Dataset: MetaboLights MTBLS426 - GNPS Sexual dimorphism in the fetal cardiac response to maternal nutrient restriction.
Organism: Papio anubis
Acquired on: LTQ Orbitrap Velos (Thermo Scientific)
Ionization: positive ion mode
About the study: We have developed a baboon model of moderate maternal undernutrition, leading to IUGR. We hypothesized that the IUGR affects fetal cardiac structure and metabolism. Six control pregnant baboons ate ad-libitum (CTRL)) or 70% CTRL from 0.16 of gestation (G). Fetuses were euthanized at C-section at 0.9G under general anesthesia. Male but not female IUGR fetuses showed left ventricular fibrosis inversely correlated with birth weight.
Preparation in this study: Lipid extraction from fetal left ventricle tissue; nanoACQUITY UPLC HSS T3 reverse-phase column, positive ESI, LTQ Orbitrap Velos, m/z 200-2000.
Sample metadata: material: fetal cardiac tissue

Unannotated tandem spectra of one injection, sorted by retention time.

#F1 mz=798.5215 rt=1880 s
184.0082 / 13
392.4335 / 12
407.2850 / 24
613.6922 / 9
639.7770 / 6
657.6425 / 36
739.7350 / 9
754.7682 / 5
755.8230 / 5
762.6697 / 11
780.6911 / 100

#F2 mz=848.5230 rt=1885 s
121.0647 / 5
129.0544 / 9
163.0752 / 4
173.0805 / 9
184.0731 / 100
185.0767 / 5
294.3152 / 14
297.1327 / 6
341.3051 / 5
392.2923 / 16

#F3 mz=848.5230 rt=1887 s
184.0015 / 9
267.2174 / 7
294.3082 / 12
341.3647 / 10
392.3444 / 82
419.2357 / 6
457.3906 / 16
658.6000 / 17
663.7628 / 8
676.6312 / 13
688.6416 / 22
696.6545 / 6
702.6559 / 8
704.5889 / 6
707.6443 / 27
722.5724 / 6
780.6963 / 7
789.7105 / 7
798.7767 / 10
812.5955 / 14
816.7572 / 10
830.6364 / 100

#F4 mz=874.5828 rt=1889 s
183.9963 / 9
689.6877 / 8
733.7960 / 6
774.6704 / 4
786.5926 / 100
787.6810 / 6
815.7489 / 7
822.7791 / 4
838.6570 / 6
840.6694 / 11
842.6254 / 5
856.6606 / 55

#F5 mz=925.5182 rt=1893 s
599.6351 / 100
647.6205 / 4
665.7145 / 20
840.8901 / 9
862.6677 / 4
889.8022 / 5
907.7830 / 27
908.6726 / 6

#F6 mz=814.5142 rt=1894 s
184.0731 / 100
217.1223 / 5
297.1844 / 5
315.1952 / 7
333.2057 / 4
341.3046 / 15
655.4927 / 6
673.5035 / 22

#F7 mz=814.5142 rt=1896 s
183.9696 / 9
629.6222 / 5
655.6117 / 19
673.5842 / 100
753.5551 / 7
778.5985 / 22
796.6095 / 65

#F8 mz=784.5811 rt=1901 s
184.0215 / 100
378.3925 / 6
407.3499 / 9
518.4320 / 5
599.7153 / 9
601.6909 / 7
613.6736 / 4
643.7750 / 7
686.7644 / 4
724.6731 / 5
725.6575 / 33
726.5633 / 8
766.6453 / 34
767.7603 / 7

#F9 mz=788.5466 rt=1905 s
184.0164 / 100
603.6243 / 32
647.5306 / 6
688.6517 / 9
711.6683 / 6
729.6104 / 19
756.5571 / 10
770.6561 / 75

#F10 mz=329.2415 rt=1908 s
97.0243 / 9
98.9265 / 14
123.0477 / 18
153.1224 / 11
175.0393 / 9
177.1334 / 12
183.1198 / 11
195.1776 / 14
209.2540 / 29
232.2843 / 9
233.2313 / 16
248.9450 / 8
251.1856 / 85
253.1051 / 100
254.2126 / 14
255.2462 / 25
268.3282 / 20
269.2585 / 23
283.3361 / 14
287.3330 / 23
312.3858 / 57
320.6609 / 10

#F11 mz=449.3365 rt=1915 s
149.9885 / 9
165.1764 / 9
283.3389 / 8
335.1917 / 7
349.3109 / 5
361.4016 / 9
389.3802 / 45
390.3937 / 4
393.3095 / 9
403.4791 / 13
404.4032 / 8
406.4315 / 25
407.3330 / 18
408.4140 / 17
413.5019 / 8
431.5172 / 100
432.4988 / 12
433.3663 / 8

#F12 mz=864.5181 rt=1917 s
341.3408 / 77
392.2997 / 10
395.4669 / 7
439.3644 / 100
449.3661 / 7
453.4073 / 11
479.4048 / 30
485.4786 / 35
491.4472 / 13
529.4954 / 11
562.5168 / 16
580.3157 / 18
591.4055 / 9
602.5237 / 9
626.5143 / 19
679.6179 / 8
705.6076 / 8
723.5734 / 45
805.6672 / 25
812.6884 / 8
828.6056 / 13
846.5735 / 88

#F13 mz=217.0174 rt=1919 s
63.0786 / 12
115.0240 / 15
145.1205 / 16
155.1615 / 63
158.1608 / 30
173.1323 / 100
175.0829 / 32
175.9398 / 5
189.1838 / 7
200.0783 / 9

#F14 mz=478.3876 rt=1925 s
267.1542 / 22
279.3230 / 15
293.2628 / 14
324.8035 / 30
337.4018 / 20
341.3792 / 64
345.3480 / 15
362.7913 / 23
368.1414 / 18
384.1404 / 13
393.3186 / 16
418.8401 / 33
419.5153 / 59
421.3438 / 34
433.4354 / 28
437.1402 / 14
443.3463 / 27
448.3359 / 28
459.5581 / 25
460.4814 / 100
461.5359 / 87
464.5357 / 14

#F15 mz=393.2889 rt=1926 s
109.1010 / 7
149.0232 / 100
150.0266 / 84
151.0281 / 43
155.0107 / 12
167.0344 / 12
168.0368 / 7
205.7900 / 5
218.1859 / 5
227.2357 / 4
273.9585 / 7
294.3146 / 9
295.3192 / 25
308.8658 / 5
345.7156 / 4
393.2929 / 73

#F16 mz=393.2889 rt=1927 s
71.0919 / 20
72.0891 / 10
113.0192 / 30
114.0531 / 19
148.9761 / 81
149.9695 / 61
150.9852 / 55
155.1102 / 5
166.9369 / 16
167.9604 / 15
169.0177 / 15
261.1114 / 7
262.2437 / 6
263.1652 / 6
279.2650 / 14
280.1474 / 53
281.1572 / 100
333.2107 / 6
347.2874 / 5
351.2900 / 7
361.2578 / 5
375.4561 / 19

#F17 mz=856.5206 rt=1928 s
183.9619 / 11
310.3776 / 8
341.3554 / 16
559.5717 / 8
583.6158 / 6
679.7586 / 7
681.5805 / 6
697.6627 / 18
715.6382 / 21
738.6373 / 5
768.6058 / 17
769.7400 / 14
786.7309 / 6
795.6723 / 6
797.6752 / 15
804.6575 / 8
812.6975 / 6
813.5873 / 44
820.6985 / 25
822.6824 / 13
824.6820 / 7
838.6631 / 100

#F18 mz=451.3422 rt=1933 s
179.1659 / 6
283.3108 / 8
328.4040 / 5
335.3078 / 5
336.1622 / 5
358.9445 / 6
363.4372 / 7
373.4246 / 6
375.1833 / 11
391.3985 / 36
392.4610 / 20
393.2612 / 15
405.4786 / 8
406.3723 / 16
408.3524 / 5
410.3391 / 10
413.1418 / 6
415.4185 / 8
421.1336 / 7
432.4305 / 5
433.4224 / 100
434.4540 / 21

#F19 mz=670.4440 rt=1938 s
279.1317 / 100
392.3300 / 73
529.5671 / 23
652.5318 / 38

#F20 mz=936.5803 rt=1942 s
437.4319 / 12
629.6671 / 28
630.6740 / 21
631.4993 / 22
640.6140 / 12
652.3264 / 50
670.2181 / 13
677.8186 / 11
695.1843 / 28
751.2162 / 12
775.7865 / 18
836.6582 / 15
839.6225 / 14
874.6641 / 12
876.7405 / 13
877.7661 / 24
878.8712 / 22
900.5870 / 27
902.8179 / 16
904.6633 / 17
918.7248 / 100
919.7386 / 19

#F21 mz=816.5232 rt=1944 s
183.9847 / 19
392.3692 / 5
631.6893 / 6
657.6698 / 15
674.6422 / 9
675.6241 / 66
676.5587 / 30
716.5769 / 32
757.5878 / 10
780.5516 / 23
782.7226 / 5
798.6334 / 100

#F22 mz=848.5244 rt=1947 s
99.0435 / 5
121.0645 / 4
129.0544 / 12
163.0749 / 4
173.0807 / 45
184.0731 / 100
219.0866 / 7
225.1133 / 4
294.3151 / 35
341.3044 / 33
392.2918 / 42
439.3410 / 5
665.5181 / 7

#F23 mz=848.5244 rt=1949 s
184.0794 / 7
294.3583 / 21
341.3117 / 39
392.3466 / 100
439.3380 / 31
457.4340 / 13
477.4907 / 17
482.4471 / 8
564.5157 / 7
616.5222 / 27
630.5281 / 20
653.6661 / 8
663.7569 / 8
676.4744 / 12
688.5662 / 14
707.7405 / 12
788.6933 / 8
789.6443 / 13
812.5545 / 9
816.6899 / 9
830.0180 / 7
830.6596 / 61

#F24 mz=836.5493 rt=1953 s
120.9661 / 6
124.9995 / 5
146.9817 / 23
164.0076 / 5
184.0731 / 82
341.3041 / 7
443.2548 / 5
565.3856 / 39
635.4623 / 4
653.4741 / 100
677.4724 / 10
695.4843 / 77
713.4913 / 10

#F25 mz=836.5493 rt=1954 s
651.6722 / 57
653.6138 / 11
677.7334 / 4
695.6273 / 27
713.7468 / 9
748.6007 / 20
759.6412 / 7
776.7016 / 4
777.6387 / 100
793.5320 / 38
800.7346 / 11
802.7296 / 6
804.6309 / 4
818.6929 / 29
819.7228 / 6

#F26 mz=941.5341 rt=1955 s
645.7590 / 7
663.5948 / 27
676.3769 / 4
681.5897 / 38
682.6357 / 9
823.5100 / 20
841.5770 / 9
853.6244 / 38
905.7622 / 22
906.7109 / 7
907.5804 / 40
923.6179 / 100
924.6400 / 10

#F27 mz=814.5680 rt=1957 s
183.9785 / 20
341.3037 / 6
629.6672 / 10
655.6247 / 22
673.5968 / 100
674.5574 / 6
714.6834 / 18
753.5429 / 4
755.6664 / 5
778.6132 / 19
780.6618 / 11
796.6641 / 88

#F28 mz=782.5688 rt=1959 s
183.9857 / 78
599.6108 / 20
641.5663 / 22
722.8890 / 9
723.5952 / 100
739.5365 / 5
764.5941 / 25

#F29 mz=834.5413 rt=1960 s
184.0693 / 20
341.3815 / 40
378.4100 / 13
481.5191 / 15
575.5610 / 10
639.7305 / 17
641.7242 / 26
649.6763 / 44
657.7293 / 17
659.7407 / 19
675.6760 / 31
693.6915 / 31
739.6991 / 21
747.7536 / 28
764.7593 / 15
775.5330 / 87
782.7091 / 41
791.6053 / 16
798.6744 / 22
800.6458 / 100
802.6515 / 14
816.6970 / 83

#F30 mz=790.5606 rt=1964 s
183.9954 / 22
605.6692 / 100
649.6543 / 7
650.5513 / 7
690.5939 / 8
756.6762 / 5
772.7077 / 25

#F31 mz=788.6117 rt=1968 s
184.0107 / 100
185.0154 / 4
364.3017 / 43
603.6617 / 50
647.6424 / 8
729.6877 / 18
736.7336 / 4
752.7434 / 4
754.6611 / 10
756.6314 / 6
770.7188 / 54
771.7201 / 6

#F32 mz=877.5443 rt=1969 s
102.1269 / 6
184.0731 / 100
185.0766 / 17
279.1762 / 7
318.1872 / 6
383.3967 / 6
495.1982 / 6
609.4150 / 6
733.5668 / 7
737.0058 / 6
789.4059 / 18
859.4741 / 8

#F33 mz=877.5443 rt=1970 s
483.3599 / 4
594.1780 / 7
617.6400 / 100
636.6285 / 6
639.5867 / 4
692.5299 / 7
754.6268 / 6
759.5035 / 12
773.5776 / 5
777.4096 / 4
789.7274 / 8
790.7030 / 6
792.6584 / 7
816.8415 / 9
817.5991 / 10
818.6534 / 13
827.6423 / 6
834.6672 / 7
835.6259 / 5
841.5968 / 8
845.6783 / 8
859.6176 / 64

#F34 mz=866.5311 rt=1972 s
341.3968 / 24
343.4181 / 9
439.4203 / 27
440.4746 / 50
441.4896 / 35
481.4814 / 13
486.5125 / 15
487.4665 / 9
568.3820 / 7
592.6452 / 8
681.7306 / 33
725.5723 / 30
743.6977 / 10
779.7373 / 17
781.7557 / 23
807.7158 / 31
808.6858 / 10
822.5896 / 9
830.6055 / 13
834.7864 / 16
848.6624 / 100
849.7374 / 18

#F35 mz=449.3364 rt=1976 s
141.0954 / 9
211.1867 / 6
221.0790 / 6
247.2291 / 4
290.2270 / 12
295.1946 / 4
297.2849 / 7
350.6954 / 5
361.3139 / 5
373.3339 / 4
386.2524 / 5
389.3015 / 15
393.2498 / 11
407.2860 / 13
410.9555 / 6
413.4618 / 13
419.5063 / 9
428.6615 / 5
431.3965 / 100
432.4082 / 14
433.2638 / 11
439.9131 / 17

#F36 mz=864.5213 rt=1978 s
341.3334 / 50
395.3504 / 5
439.4096 / 100
449.5012 / 4
453.4343 / 12
479.4885 / 10
485.4055 / 41
491.5212 / 5
529.4947 / 10
562.5463 / 15
580.5758 / 17
591.5662 / 5
626.6116 / 11
705.7567 / 4
723.6495 / 12
805.6654 / 7
821.7315 / 5
828.6674 / 5
846.6759 / 48

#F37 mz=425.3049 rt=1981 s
179.1989 / 5
282.2855 / 4
301.2437 / 6
313.0859 / 13
323.3517 / 10
341.3334 / 24
369.3126 / 100
370.3522 / 4
379.2604 / 5
381.2860 / 6
390.4445 / 4
397.3229 / 4
407.4241 / 38
408.4259 / 18

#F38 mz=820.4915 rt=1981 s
146.9819 / 8
173.0809 / 11
184.0730 / 100
637.4791 / 57
679.4886 / 11
761.4695 / 8

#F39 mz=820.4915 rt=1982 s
184.0619 / 11
266.2459 / 4
341.2847 / 4
364.3237 / 33
518.3666 / 4
536.4568 / 7
582.4751 / 5
635.5454 / 14
637.6641 / 18
654.5113 / 11
679.6383 / 28
697.5700 / 6
761.5452 / 100
777.5395 / 9
802.6309 / 54

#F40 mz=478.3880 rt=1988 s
139.0838 / 22
173.0741 / 18
224.0973 / 23
271.1955 / 29
285.2397 / 28
333.3639 / 18
337.1089 / 24
371.3120 / 39
391.3155 / 15
393.2143 / 38
409.4336 / 17
412.3741 / 14
414.7460 / 23
418.3827 / 26
419.3677 / 44
419.9885 / 31
433.4899 / 100
437.1953 / 29
447.4114 / 29
452.0395 / 20
455.4286 / 31
468.6701 / 46

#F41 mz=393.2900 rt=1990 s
71.1027 / 7
113.1328 / 22
149.0681 / 41
149.9803 / 43
151.0962 / 24
161.1514 / 6
167.0044 / 8
168.1180 / 14
207.2009 / 6
229.2479 / 8
277.3329 / 8
279.3423 / 12
280.2901 / 34
281.2592 / 100
282.9614 / 5
333.2758 / 13
333.8988 / 5
335.4010 / 6
336.6503 / 6
350.4320 / 6
351.3173 / 10
357.3680 / 8

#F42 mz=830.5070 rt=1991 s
183.9575 / 35
341.3250 / 10
451.5126 / 8
517.4691 / 11
543.6345 / 9
578.5125 / 7
604.6461 / 18
640.5549 / 19
645.6263 / 17
652.6081 / 7
671.6835 / 7
686.4715 / 7
689.5306 / 25
712.6464 / 9
762.7626 / 10
770.5524 / 14
771.6256 / 44
780.6945 / 13
794.6779 / 14
796.7380 / 21
798.6465 / 34
812.6668 / 100

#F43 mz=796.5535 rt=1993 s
183.9820 / 83
364.3204 / 7
390.3461 / 6
407.3791 / 8
556.4211 / 4
611.5240 / 11
613.5843 / 10
637.6381 / 7
655.6494 / 89
696.5530 / 5
698.5496 / 5
735.7573 / 4
736.7122 / 5
737.5628 / 48
738.5543 / 5
752.8221 / 7
753.4921 / 12
760.5811 / 15
762.6658 / 6
764.6302 / 8
778.6726 / 100
779.7617 / 6

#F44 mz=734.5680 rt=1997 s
183.9983 / 100
476.3578 / 7
494.3982 / 21
634.6536 / 11
636.5958 / 7
706.7949 / 4
716.5988 / 27
717.6655 / 5

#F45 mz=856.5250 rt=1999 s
184.1210 / 18
341.3911 / 22
571.5335 / 6
669.7056 / 6
671.7758 / 10
679.6619 / 13
681.8075 / 12
697.7412 / 15
715.6884 / 48
748.8276 / 10
752.6420 / 6
769.6915 / 10
786.7370 / 13
796.7055 / 14
797.7018 / 18
804.7549 / 6
806.6224 / 8
813.7371 / 14
820.7975 / 41
822.8186 / 13
824.7579 / 19
838.7189 / 100

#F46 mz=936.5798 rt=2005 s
341.3793 / 46
475.4858 / 23
568.6480 / 26
639.6465 / 22
652.2699 / 54
668.6158 / 31
680.6083 / 28
751.8927 / 36
760.6067 / 31
776.8906 / 29
809.8521 / 24
817.6891 / 31
840.6984 / 30
849.7468 / 100
876.8033 / 54
879.7967 / 29
886.5237 / 42
894.1082 / 23
900.3286 / 25
917.9756 / 25
918.7485 / 98
919.8577 / 33

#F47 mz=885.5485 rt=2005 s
123.1161 / 5
155.0092 / 6
159.1168 / 5
171.1181 / 9
184.0730 / 35
243.2101 / 15
257.2274 / 13
267.2107 / 29
278.8557 / 5
283.2052 / 7
285.2213 / 47
323.2412 / 6
341.2468 / 76
341.3045 / 100
359.2594 / 6
370.3699 / 5
439.0520 / 5
454.9886 / 5
625.5170 / 43
703.3071 / 5
741.5291 / 5
846.8380 / 5

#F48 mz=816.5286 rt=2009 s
183.9680 / 19
341.3622 / 5
364.3544 / 5
392.3453 / 9
407.3529 / 6
517.5099 / 4
631.7706 / 9
639.6129 / 5
657.6329 / 14
674.8520 / 6
675.6838 / 61
676.5566 / 9
716.5502 / 12
757.6982 / 8
764.6317 / 5
780.6705 / 19
782.6498 / 7
784.6945 / 5
798.6439 / 100

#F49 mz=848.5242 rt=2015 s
225.1118 / 9
267.1258 / 9
294.2866 / 10
341.4192 / 49
392.2944 / 100
439.3290 / 15
457.2621 / 19
463.4515 / 11
477.4634 / 17
479.5001 / 7
491.5182 / 9
586.4363 / 8
616.4699 / 13
630.5319 / 10
663.7278 / 16
688.5474 / 14
707.6284 / 35
789.4556 / 16
790.4140 / 7
812.6105 / 8
816.6660 / 12
830.6096 / 63

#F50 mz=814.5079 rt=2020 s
183.9622 / 26
341.3875 / 7
390.3093 / 18
628.5176 / 7
629.6531 / 21
655.5693 / 20
673.5638 / 100
714.5368 / 6
755.6630 / 6
778.5679 / 18
780.6555 / 13
796.6085 / 99

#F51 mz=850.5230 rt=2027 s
625.6072 / 21
665.6127 / 100
678.5265 / 19
752.6956 / 4
791.7935 / 5
800.7521 / 14
818.7316 / 7
832.7327 / 22

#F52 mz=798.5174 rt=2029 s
129.0544 / 5
184.0730 / 100
185.0765 / 7
294.3152 / 11
392.2924 / 5
407.2422 / 20

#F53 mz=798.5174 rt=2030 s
183.9768 / 10
389.3973 / 7
392.3186 / 25
407.2779 / 39
558.4357 / 4
613.6171 / 6
657.5725 / 15
739.6335 / 6
762.6974 / 12
780.6433 / 100

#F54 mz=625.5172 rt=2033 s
145.1342 / 4
267.2545 / 20
285.3087 / 7
323.3593 / 8
341.3587 / 100
607.1773 / 6

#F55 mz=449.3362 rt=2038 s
139.1763 / 7
141.1783 / 12
200.1752 / 9
265.3130 / 25
305.2973 / 11
307.2522 / 8
308.1892 / 6
320.7467 / 14
337.3125 / 7
338.3495 / 6
364.9629 / 14
375.3409 / 9
385.4060 / 7
389.4706 / 41
391.4524 / 21
393.2344 / 11
396.4003 / 9
421.5189 / 10
427.8119 / 11
431.3409 / 100
432.1771 / 25
433.1841 / 24

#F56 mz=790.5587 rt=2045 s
183.9892 / 15
605.6053 / 100
649.7390 / 7
690.7900 / 4
747.7000 / 5
772.6642 / 19

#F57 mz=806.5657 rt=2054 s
183.9980 / 76
603.6507 / 10
621.6742 / 37
623.7181 / 14
650.6323 / 7
660.5162 / 7
665.6711 / 9
666.6849 / 6
682.7621 / 6
688.6583 / 6
706.6379 / 6
708.7163 / 5
746.5217 / 14
747.6204 / 100
748.6594 / 13
763.6164 / 8
770.6409 / 6
771.8015 / 6
774.7133 / 9
788.0635 / 11
788.7753 / 60
789.6958 / 10

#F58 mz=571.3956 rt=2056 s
203.0694 / 40
267.2687 / 21
369.4052 / 20
384.9532 / 26
387.1774 / 22
397.3357 / 20
437.4367 / 35
438.8141 / 44
478.8576 / 46
487.5070 / 49
491.2881 / 27
504.8685 / 29
510.2162 / 21
511.5479 / 38
513.5195 / 47
535.4713 / 29
545.3842 / 28
552.5060 / 25
553.6740 / 99
554.5876 / 100
562.6143 / 48
563.6076 / 37

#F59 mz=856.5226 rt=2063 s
184.1777 / 10
341.3080 / 41
425.4664 / 17
548.4640 / 11
572.4380 / 10
671.7308 / 18
679.7402 / 13
697.7125 / 40
708.6143 / 10
715.7076 / 37
738.6172 / 10
769.7162 / 24
795.8339 / 10
796.7421 / 11
797.7709 / 25
804.7422 / 18
813.4952 / 33
820.6351 / 23
822.7188 / 29
824.7126 / 23
838.6514 / 100
839.5814 / 11

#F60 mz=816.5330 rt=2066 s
184.1252 / 15
296.1324 / 5
310.3547 / 4
373.2318 / 7
389.3527 / 4
392.3297 / 33
407.2988 / 11
548.4019 / 4
631.7686 / 11
639.6181 / 16
642.5496 / 8
657.6505 / 13
675.6709 / 28
676.6312 / 7
757.7477 / 9
762.7642 / 5
764.6502 / 6
780.6505 / 22
782.6263 / 28
798.6597 / 100
799.7023 / 5
